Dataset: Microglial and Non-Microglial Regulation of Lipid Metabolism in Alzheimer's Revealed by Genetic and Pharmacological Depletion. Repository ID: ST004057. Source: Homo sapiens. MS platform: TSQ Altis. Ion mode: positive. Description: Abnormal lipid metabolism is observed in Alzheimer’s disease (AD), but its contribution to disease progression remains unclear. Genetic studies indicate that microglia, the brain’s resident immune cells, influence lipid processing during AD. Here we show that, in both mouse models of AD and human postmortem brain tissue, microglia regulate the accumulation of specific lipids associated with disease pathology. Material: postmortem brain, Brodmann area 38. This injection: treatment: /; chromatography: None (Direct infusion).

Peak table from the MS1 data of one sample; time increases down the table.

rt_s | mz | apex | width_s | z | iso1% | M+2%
355 | 648.4 | 2.1e5 | 26 | - | - | -
355 | 865.4 | 2.1e5 | 17 | - | - | -
356 | 707.3 | 3.3e5 | 12 | - | - | -
356 | 655.2 | 2.8e5 | 13 | - | - | -
356 | 624.3 | 2.6e5 | 14 | - | - | -
356 | 701.3 | 2.5e5 | 27 | - | - | -
356 | 663.4 | 2.3e5 | 5 | - | - | -
356 | 903.7 | 2.2e5 | 26 | - | - | -
356 | 886.6 | 2.2e5 | 67 | - | - | -
356 | 885.5 | 2.2e5 | 51 | - | - | -
356 | 628.7 | 2.2e5 | 24 | - | - | -
356 | 857.0 | 2.1e5 | 20 | - | - | -
357 | 725.5 | 3.9e5 | 22 | - | - | -
357 | 630.3 | 2.7e5 | 32 | - | - | -
357 | 632.1 | 2.5e5 | 9 | - | - | -
357 | 854.2 | 2.4e5 | 18 | - | - | -
357 | 942.6 | 2.1e5 | 47 | - | - | -
358 | 712.5 | 4.0e5 | 315 | - | - | -
358 | 675.8 | 3.0e5 | 22 | - | - | -
358 | 948.7 | 2.3e5 | 59 | - | - | -
358 | 673.7 | 2.2e5 | 7 | - | - | -
358 | 868.2 | 2.1e5 | 7 | - | - | -
358 | 875.7 | 2.1e5 | 41 | - | - | -
358 | 717.2 | 2.1e5 | 19 | - | - | -
358 | 964.0 | 2.1e5 | 10 | - | - | -
358 | 753.6 | 6.9e5 | 30 | - | - | -
358 | 699.1 | 2.6e5 | 13 | - | - | -
358 | 950.1 | 2.5e5 | 18 | - | - | -
359 | 748.1 | 3.5e5 | 69 | - | - | -
359 | 746.8 | 3.2e5 | 21 | 1 | 63 | -
359 | 861.8 | 3.0e5 | 30 | - | - | -
359 | 749.3 | 2.9e5 | 33 | - | - | -
359 | 847.6 | 2.9e5 | 41 | - | - | -
359 | 654.6 | 2.7e5 | 22 | - | - | -
359 | 691.1 | 2.7e5 | 26 | - | - | -
359 | 869.2 | 2.3e5 | 21 | - | - | -
359 | 825.2 | 2.1e5 | 6 | - | - | -
360 | 736.6 | 4.5e5 | 54 | - | - | -
360 | 649.6 | 2.8e5 | 18 | - | - | -
360 | 617.9 | 2.4e5 | 30 | - | - | -
360 | 603.7 | 2.2e5 | 11 | - | - | -
361 | 773.8 | 2.2e5 | 6 | - | - | -
362 | 840.1 | 3.4e5 | 6 | - | - | -
362 | 606.2 | 2.7e5 | 16 | - | - | -
362 | 916.5 | 2.6e5 | 23 | - | - | -
362 | 607.6 | 2.3e5 | 30 | - | - | -
362 | 881.5 | 2.2e5 | 26 | - | - | -
362 | 618.6 | 2.2e5 | 6 | - | - | -
362 | 663.1 | 2.1e5 | 13 | - | - | -
362 | 651.0 | 3.0e5 | 5 | - | - | -
362 | 808.9 | 2.8e5 | 6 | - | - | -
362 | 751.0 | 2.7e5 | 6 | - | - | -
362 | 838.9 | 2.4e5 | 6 | - | - | -
362 | 858.3 | 2.3e5 | 5 | - | - | -
362 | 887.4 | 2.3e5 | 17 | - | - | -
362 | 879.7 | 2.3e5 | 34 | - | - | -
362 | 895.7 | 2.2e5 | 10 | - | - | -
363 | 821.6 | 4.6e5 | 14 | - | - | -
363 | 820.7 | 4.1e5 | 360 | - | - | -
363 | 823.7 | 3.6e5 | 9 | - | - | -
363 | 711.2 | 3.3e5 | 6 | - | - | -
363 | 829.7 | 2.9e5 | 8 | - | - | -
363 | 623.4 | 2.6e5 | 34 | - | - | -
363 | 871.5 | 2.5e5 | 38 | - | - | -
363 | 727.4 | 2.5e5 | 18 | - | - | -
363 | 865.7 | 2.4e5 | 9 | - | - | -
363 | 827.2 | 2.4e5 | 6 | - | - | -
363 | 929.3 | 2.4e5 | 9 | - | - | -
363 | 678.6 | 2.4e5 | 31 | - | - | -
363 | 909.0 | 2.3e5 | 18 | - | - | -
363 | 959.8 | 2.3e5 | 22 | - | - | -
363 | 613.9 | 2.2e5 | 18 | - | - | -
363 | 891.3 | 2.2e5 | 10 | 1 | 69 | -
363 | 920.1 | 2.1e5 | 10 | - | - | -
363 | 890.2 | 2.1e5 | 33 | - | - | -
363 | 969.6 | 2.0e5 | 20 | - | - | -
364 | 752.9 | 5.3e5 | 7 | - | - | -
364 | 745.2 | 2.9e5 | 26 | - | - | -
364 | 656.6 | 2.8e5 | 59 | - | - | -
364 | 772.0 | 2.6e5 | 6 | - | - | -
364 | 659.1 | 2.2e5 | 18 | - | - | -
364 | 672.1 | 2.1e5 | 26 | - | - | -
365 | 664.7 | 3.0e5 | 26 | - | - | -
365 | 647.0 | 2.8e5 | 22 | - | - | -
365 | 665.6 | 2.6e5 | 10 | - | - | -
365 | 686.0 | 2.5e5 | 10 | - | - | -
365 | 661.1 | 2.4e5 | 15 | - | - | -
365 | 604.9 | 2.4e5 | 9 | - | - | -
365 | 729.6 | 2.4e5 | 33 | - | - | -
366 | 752.3 | 5.1e5 | 8 | - | - | -
366 | 673.4 | 2.9e5 | 29 | - | - | -
366 | 811.1 | 2.6e5 | 9 | - | - | -
366 | 652.3 | 2.5e5 | 24 | - | - | -
366 | 615.3 | 2.5e5 | 22 | - | - | -
366 | 866.5 | 2.3e5 | 59 | - | - | -
366 | 967.2 | 2.2e5 | 44 | - | - | -
366 | 964.9 | 2.1e5 | 26 | - | - | -
366 | 692.9 | 2.1e5 | 6 | - | - | -
366 | 710.1 | 3.2e5 | 5 | - | - | -
366 | 931.0 | 3.1e5 | 10 | - | - | -
366 | 659.8 | 2.7e5 | 15 | - | - | -
366 | 636.5 | 2.7e5 | 14 | - | - | -
366 | 894.6 | 2.5e5 | 31 | - | - | -
366 | 668.0 | 2.2e5 | 18 | - | - | -
366 | 690.0 | 2.2e5 | 26 | - | - | -
367 | 745.7 | 2.7e5 | 14 | - | - | -
367 | 638.8 | 2.6e5 | 9 | - | - | -
367 | 629.6 | 2.5e5 | 48 | - | - | -
367 | 886.1 | 2.5e5 | 20 | - | - | -
367 | 619.1 | 2.4e5 | 31 | - | - | -
367 | 729.3 | 2.3e5 | 8 | - | - | -
367 | 884.8 | 2.3e5 | 15 | - | - | -
367 | 958.4 | 2.3e5 | 32 | - | - | -
367 | 911.0 | 2.1e5 | 20 | - | - | -
368 | 724.5 | 6.0e5 | 329 | - | - | -
368 | 629.9 | 2.9e5 | 10 | - | - | -
368 | 718.9 | 2.7e5 | 30 | - | - | -
368 | 717.5 | 2.6e5 | 10 | - | - | -
368 | 864.6 | 2.5e5 | 312 | - | - | -
368 | 622.4 | 2.2e5 | 29 | - | - | -
368 | 903.6 | 2.1e5 | 49 | - | - | -
368 | 656.0 | 2.1e5 | 30 | - | - | -
369 | 625.3 | 3.5e5 | 18 | - | - | -
369 | 750.3 | 2.9e5 | 13 | - | - | -
369 | 749.7 | 2.8e5 | 26 | - | - | -
369 | 872.0 | 2.5e5 | 11 | 1 | 81 | -
369 | 902.7 | 2.2e5 | 25 | - | - | -
370 | 835.4 | 3.1e5 | 5 | - | - | -
370 | 733.3 | 2.9e5 | 33 | - | - | -
370 | 721.5 | 2.6e5 | 14 | - | - | -
370 | 644.9 | 2.4e5 | 40 | - | - | -
370 | 689.2 | 2.4e5 | 6 | - | - | -
370 | 669.9 | 2.4e5 | 20 | - | - | -
370 | 612.4 | 2.3e5 | 37 | - | - | -
370 | 686.6 | 2.3e5 | 4 | - | - | -
370 | 677.6 | 2.3e5 | 9 | - | - | -
370 | 878.3 | 2.1e5 | 18 | - | - | -
370 | 697.9 | 2.1e5 | 6 | - | - | -
370 | 805.9 | 3.4e5 | 13 | - | - | -
370 | 972.4 | 2.5e5 | 16 | - | - | -
370 | 857.3 | 2.5e5 | 33 | - | - | -
370 | 672.6 | 2.3e5 | 26 | - | - | -
370 | 870.0 | 2.2e5 | 7 | - | - | -
371 | 722.2 | 2.9e5 | 6 | - | - | -
371 | 855.7 | 2.7e5 | 34 | - | - | -
371 | 670.9 | 2.5e5 | 22 | - | - | -
371 | 676.5 | 2.4e5 | 10 | - | - | -
371 | 604.6 | 2.3e5 | 3 | - | - | -
371 | 911.4 | 2.3e5 | 13 | - | - | -
371 | 994.2 | 2.1e5 | 21 | - | - | -
371 | 923.5 | 2.1e5 | 46 | - | - | -
372 | 780.6 | 1.6e6 | 11 | - | - | -
372 | 779.6 | 1.3e6 | 3 | - | - | -
372 | 705.6 | 3.3e5 | 24 | - | - | -
372 | 632.5 | 3.3e5 | 47 | - | - | -
372 | 825.9 | 2.6e5 | 42 | - | - | -
372 | 698.9 | 2.6e5 | 17 | - | - | -
372 | 642.7 | 2.4e5 | 15 | - | - | -
373 | 895.9 | 2.3e5 | 31 | - | - | -
374 | 713.6 | 3.7e5 | 64 | - | - | -
374 | 674.3 | 3.6e5 | 22 | - | - | -
374 | 606.4 | 3.0e5 | 18 | - | - | -
374 | 637.3 | 2.7e5 | 34 | - | - | -
374 | 922.6 | 2.6e5 | 66 | - | - | -
374 | 957.4 | 2.3e5 | 11 | 1 | 65 | -
374 | 605.1 | 3.0e5 | 10 | - | - | -
374 | 633.8 | 2.6e5 | 36 | - | - | -
374 | 657.4 | 2.5e5 | 42 | - | - | -
374 | 611.2 | 2.4e5 | 14 | - | - | -
374 | 928.0 | 2.3e5 | 31 | - | - | -
374 | 882.7 | 2.1e5 | 11 | - | - | -
375 | 750.6 | 3.5e5 | 55 | - | - | -
375 | 778.1 | 3.3e5 | 8 | - | - | -
375 | 704.7 | 3.0e5 | 17 | - | - | -
375 | 746.1 | 2.9e5 | 9 | - | - | -
375 | 662.7 | 2.6e5 | 10 | - | - | -
375 | 725.1 | 2.6e5 | 6 | - | - | -
375 | 624.5 | 2.5e5 | 35 | - | - | -
376 | 703.7 | 2.7e5 | 18 | - | - | -
376 | 658.1 | 2.6e5 | 38 | - | - | -
376 | 701.6 | 2.6e5 | 9 | - | - | -
376 | 914.9 | 2.6e5 | 46 | - | - | -
376 | 719.6 | 2.6e5 | 10 | - | - | -
376 | 691.0 | 2.3e5 | 12 | - | - | -
376 | 638.4 | 2.3e5 | 14 | - | - | -
376 | 886.6 | 2.1e5 | 19 | - | - | -
376 | 866.8 | 2.1e5 | 10 | - | - | -
377 | 744.6 | 2.7e5 | 14 | - | - | -
377 | 613.5 | 2.6e5 | 4 | - | - | -
377 | 889.3 | 2.3e5 | 13 | - | - | -
378 | 746.6 | 4.4e5 | 6 | - | - | -
378 | 730.3 | 3.4e5 | 10 | - | - | -
378 | 652.5 | 2.6e5 | 34 | - | - | -
378 | 858.2 | 2.2e5 | 14 | - | - | -
378 | 633.4 | 2.1e5 | 13 | - | - | -
378 | 849.6 | 3.9e5 | 356 | - | - | -
378 | 664.5 | 3.0e5 | 9 | - | - | -
378 | 727.6 | 2.7e5 | 19 | - | - | -
378 | 657.7 | 2.6e5 | 15 | - | - | -
378 | 924.5 | 2.4e5 | 10 | - | - | -
378 | 626.9 | 2.3e5 | 24 | - | - | -
378 | 719.1 | 2.3e5 | 12 | - | - | -
378 | 660.4 | 2.2e5 | 6 | - | - | -
379 | 697.7 | 2.7e5 | 6 | - | - | -
379 | 862.2 | 2.7e5 | 6 | - | - | -
379 | 915.7 | 2.5e5 | 44 | - | - | -
379 | 941.5 | 2.5e5 | 42 | - | - | -
379 | 702.2 | 2.5e5 | 27 | - | - | -
379 | 878.6 | 2.3e5 | 27 | - | - | -
379 | 617.6 | 2.1e5 | 23 | - | - | -
379 | 905.9 | 2.1e5 | 16 | - | - | -
380 | 753.2 | 6.2e5 | 10 | - | - | -
380 | 899.4 | 2.6e5 | 27 | - | - | -
380 | 913.3 | 2.4e5 | 12 | - | - | -
380 | 912.7 | 2.3e5 | 38 | - | - | -
380 | 716.6 | 2.3e5 | 38 | - | - | -
380 | 667.3 | 2.3e5 | 15 | - | - | -
380 | 905.2 | 2.2e5 | 13 | - | - | -
381 | 665.9 | 2.3e5 | 23 | - | - | -
381 | 890.6 | 2.3e5 | 10 | - | - | -
381 | 648.4 | 2.2e5 | 25 | - | - | -
381 | 823.3 | 2.2e5 | 10 | - | - | -
381 | 627.5 | 2.2e5 | 26 | - | - | -
381 | 896.9 | 2.1e5 | 59 | - | - | -
382 | 708.5 | 3.2e5 | 13 | - | - | -
382 | 807.3 | 2.8e5 | 5 | - | - | -
382 | 643.6 | 2.7e5 | 16 | - | - | -
382 | 825.1 | 2.5e5 | 20 | - | - | -
382 | 961.9 | 2.4e5 | 14 | - | - | -
382 | 700.0 | 2.3e5 | 10 | - | - | -
382 | 934.7 | 2.1e5 | 34 | - | - | -
382 | 610.0 | 2.7e5 | 7 | - | - | -
382 | 997.8 | 2.2e5 | 15 | - | - | -
383 | 655.2 | 2.7e5 | 6 | - | - | -
383 | 671.6 | 2.6e5 | 24 | - | - | -
383 | 646.6 | 2.1e5 | 37 | - | - | -
383 | 664.1 | 2.1e5 | 18 | - | - | -
384 | 763.6 | 4.1e5 | 35 | - | - | -
384 | 601.0 | 3.2e5 | 4 | - | - | -
384 | 629.1 | 2.2e5 | 20 | - | - | -
384 | 662.5 | 2.1e5 | 7 | - | - | -
385 | 844.4 | 2.9e5 | 27 | - | - | -
385 | 852.3 | 2.9e5 | 14 | - | - | -
385 | 635.0 | 2.6e5 | 16 | - | - | -
385 | 611.1 | 2.1e5 | 9 | - | - | -
385 | 830.2 | 2.1e5 | 7 | - | - | -
386 | 647.9 | 2.5e5 | 7 | - | - | -
386 | 615.4 | 2.4e5 | 19 | - | - | -
386 | 921.2 | 2.2e5 | 44 | - | - | -
386 | 758.0 | 5.2e5 | 8 | - | - | -
386 | 826.3 | 2.5e5 | 5 | - | - | -
386 | 685.7 | 2.3e5 | 11 | - | - | -
386 | 866.4 | 2.3e5 | 10 | - | - | -
386 | 629.8 | 2.3e5 | 10 | - | - | -
386 | 720.1 | 2.3e5 | 20 | - | - | -
387 | 773.0 | 2.7e5 | 26 | - | - | -
387 | 613.7 | 2.6e5 | 8 | - | - | -
387 | 635.3 | 2.5e5 | 31 | - | - | -
387 | 714.9 | 2.5e5 | 16 | - | - | -
387 | 634.3 | 2.5e5 | 26 | - | - | -
387 | 851.4 | 2.5e5 | 15 | - | - | -
387 | 618.8 | 2.4e5 | 18 | - | - | -
387 | 873.9 | 2.3e5 | 6 | - | - | -
388 | 609.5 | 3.0e5 | 20 | - | - | -
388 | 620.7 | 2.5e5 | 11 | - | - | -
388 | 906.5 | 2.3e5 | 44 | - | - | -
388 | 869.5 | 2.3e5 | 32 | - | - | -
388 | 863.6 | 2.2e5 | 39 | - | - | -
388 | 897.4 | 2.1e5 | 31 | - | - | -
388 | 888.3 | 2.0e5 | 8 | - | - | -
389 | 713.9 | 3.2e5 | 10 | - | - | -
389 | 876.2 | 2.6e5 | 3 | - | - | -
390 | 733.6 | 3.3e5 | 19 | - | - | -
390 | 691.6 | 3.0e5 | 30 | - | - | -
390 | 677.9 | 2.5e5 | 18 | - | - | -
390 | 654.4 | 2.4e5 | 6 | - | - | -
390 | 867.5 | 2.4e5 | 45 | - | - | -
390 | 627.0 | 2.3e5 | 9 | - | - | -
390 | 706.0 | 2.3e5 | 20 | - | - | -
390 | 623.9 | 2.3e5 | 6 | - | - | -
390 | 610.7 | 2.3e5 | 35 | - | - | -
390 | 890.7 | 2.3e5 | 28 | - | - | -
390 | 616.9 | 2.1e5 | 6 | - | - | -
390 | 882.6 | 2.4e5 | 15 | - | - | -
390 | 985.1 | 2.4e5 | 26 | - | - | -
391 | 692.2 | 4.6e5 | 6 | - | - | -
391 | 771.9 | 3.3e5 | 12 | - | - | -
391 | 601.4 | 3.3e5 | 23 | - | - | -
391 | 651.1 | 2.7e5 | 16 | - | - | -
391 | 743.0 | 2.6e5 | 5 | - | - | -
391 | 962.6 | 2.4e5 | 10 | - | - | -
391 | 701.4 | 2.4e5 | 33 | - | - | -
391 | 634.7 | 2.4e5 | 13 | - | - | -
391 | 918.5 | 2.1e5 | 19 | - | - | -
391 | 916.5 | 2.0e5 | 6 | - | - | -
392 | 674.6 | 4.5e5 | 10 | - | - | -
392 | 640.2 | 2.5e5 | 6 | - | - | -
392 | 687.6 | 2.5e5 | 30 | - | - | -
392 | 857.8 | 2.4e5 | 21 | - | - | -
392 | 876.6 | 2.3e5 | 40 | - | - | -
392 | 905.4 | 2.1e5 | 20 | - | - | -
393 | 671.4 | 2.6e5 | 21 | - | - | -
393 | 689.5 | 2.5e5 | 48 | - | - | -
393 | 660.7 | 2.5e5 | 43 | - | - | -
393 | 872.8 | 2.1e5 | 8 | - | - | -
394 | 713.2 | 3.0e5 | 8 | - | - | -
394 | 631.0 | 2.5e5 | 6 | - | - | -
394 | 874.5 | 2.3e5 | 22 | - | - | -
394 | 611.6 | 2.2e5 | 31 | - | - | -
394 | 980.3 | 2.2e5 | 37 | - | - | -
394 | 926.2 | 2.2e5 | 39 | - | - | -
394 | 749.8 | 2.1e5 | 11 | - | - | -
394 | 753.7 | 6.9e5 | 31 | - | - | -
394 | 880.7 | 2.3e5 | 9 | - | - | -
394 | 721.1 | 2.3e5 | 17 | - | - | -
394 | 678.2 | 2.2e5 | 4 | - | - | -
394 | 650.0 | 2.1e5 | 14 | - | - | -
395 | 832.9 | 3.9e5 | 4 | - | - | -
395 | 654.7 | 2.8e5 | 19 | - | - | -
395 | 632.8 | 2.8e5 | 11 | - | - | -
395 | 786.0 | 2.6e5 | 5 | - | - | -
395 | 650.5 | 2.4e5 | 15 | - | - | -
395 | 609.8 | 2.3e5 | 6 | - | - | -
395 | 643.6 | 2.2e5 | 14 | - | - | -
396 | 746.3 | 2.9e5 | 12 | - | - | -
396 | 855.4 | 2.6e5 | 31 | - | - | -
396 | 632.1 | 2.6e5 | 6 | - | - | -
396 | 705.4 | 2.5e5 | 23 | - | - | -
396 | 653.9 | 2.5e5 | 4 | - | - | -
396 | 657.6 | 2.3e5 | 14 | - | - | -
397 | 638.9 | 2.9e5 | 22 | - | - | -
397 | 858.7 | 2.8e5 | 34 | - | - | -
397 | 731.6 | 2.7e5 | 29 | - | - | -
397 | 870.4 | 2.1e5 | 6 | - | - | -
398 | 708.4 | 3.2e5 | 4 | - | - | -
398 | 846.9 | 2.8e5 | 13 | - | - | -
398 | 964.7 | 2.5e5 | 26 | - | - | -
398 | 888.7 | 2.5e5 | 28 | - | - | -
398 | 877.8 | 2.5e5 | 9 | - | - | -
398 | 623.6 | 2.3e5 | 26 | - | - | -
398 | 876.7 | 2.1e5 | 3 | - | - | -
398 | 786.8 | 5.2e5 | 10 | - | - | -
398 | 651.8 | 3.3e5 | 14 | - | - | -
398 | 714.4 | 2.4e5 | 18 | - | - | -
398 | 689.7 | 2.1e5 | 11 | - | - | -
398 | 690.4 | 2.1e5 | 7 | - | - | -
399 | 691.7 | 2.7e5 | 9 | - | - | -
399 | 884.4 | 2.2e5 | 9 | - | - | -
400 | 707.9 | 3.3e5 | 6 | - | - | -
400 | 853.6 | 2.9e5 | 77 | - | - | -
400 | 727.1 | 2.8e5 | 41 | - | - | -
400 | 932.5 | 2.3e5 | 35 | - | - | -
400 | 918.3 | 2.2e5 | 15 | - | - | -
400 | 829.0 | 2.1e5 | 12 | - | - | -
400 | 940.9 | 2.1e5 | 10 | - | - | -
401 | 676.6 | 2.7e5 | 38 | - | - | -
401 | 870.7 | 2.5e5 | 10 | - | - | -
401 | 828.0 | 2.5e5 | 7 | - | - | -
401 | 689.0 | 2.4e5 | 14 | - | - | -
401 | 663.1 | 2.2e5 | 27 | - | - | -
401 | 831.3 | 2.1e5 | 5 | - | - | -
402 | 821.7 | 3.1e5 | 47 | - | - | -
402 | 890.8 | 2.3e5 | 10 | - | - | -
402 | 934.4 | 2.2e5 | 13 | 1 | 87 | -
402 | 622.0 | 2.1e5 | 10 | - | - | -
402 | 829.9 | 2.1e5 | 20 | - | - | -
402 | 730.3 | 3.4e5 | 23 | - | - | -
402 | 773.9 | 3.1e5 | 7 | - | - | -
402 | 733.7 | 2.5e5 | 8 | - | - | -
402 | 642.3 | 2.4e5 | 10 | - | - | -
402 | 862.2 | 2.2e5 | 7 | - | - | -
403 | 645.1 | 2.6e5 | 10 | - | - | -
403 | 745.2 | 2.4e5 | 6 | - | - | -
403 | 620.9 | 2.3e5 | 6 | - | - | -
403 | 827.1 | 2.2e5 | 13 | - | - | -
404 | 780.7 | 8.9e5 | 11 | - | - | -
404 | 715.9 | 2.5e5 | 8 | - | - | -
404 | 648.8 | 2.5e5 | 16 | - | - | -
404 | 888.3 | 2.5e5 | 6 | - | - | -
404 | 627.3 | 2.5e5 | 18 | - | - | -
405 | 719.2 | 2.4e5 | 3 | - | - | -
405 | 881.4 | 2.3e5 | 39 | - | - | -
405 | 639.7 | 2.3e5 | 14 | - | - | -
405 | 624.6 | 2.2e5 | 7 | - | - | -
405 | 611.9 | 2.0e5 | 14 | - | - | -
406 | 821.3 | 3.1e5 | 10 | - | - | -
406 | 637.1 | 2.1e5 | 7 | - | - | -
406 | 675.3 | 3.4e5 | 25 | - | - | -
406 | 614.9 | 2.3e5 | 40 | - | - | -
406 | 933.1 | 2.1e5 | 31 | - | - | -
407 | 713.9 | 3.4e5 | 14 | 1 | 73 | -
407 | 733.1 | 3.0e5 | 13 | - | - | -
407 | 854.1 | 2.4e5 | 11 | - | - | -
407 | 826.2 | 2.4e5 | 7 | - | - | -
407 | 877.4 | 2.1e5 | 19 | - | - | -
408 | 757.7 | 4.3e5 | 6 | - | - | -
408 | 638.4 | 2.3e5 | 14 | - | - | -
408 | 652.8 | 2.0e5 | 10 | - | - | -
409 | 631.1 | 3.1e5 | 15 | - | - | -
409 | 853.4 | 2.6e5 | 19 | - | - | -
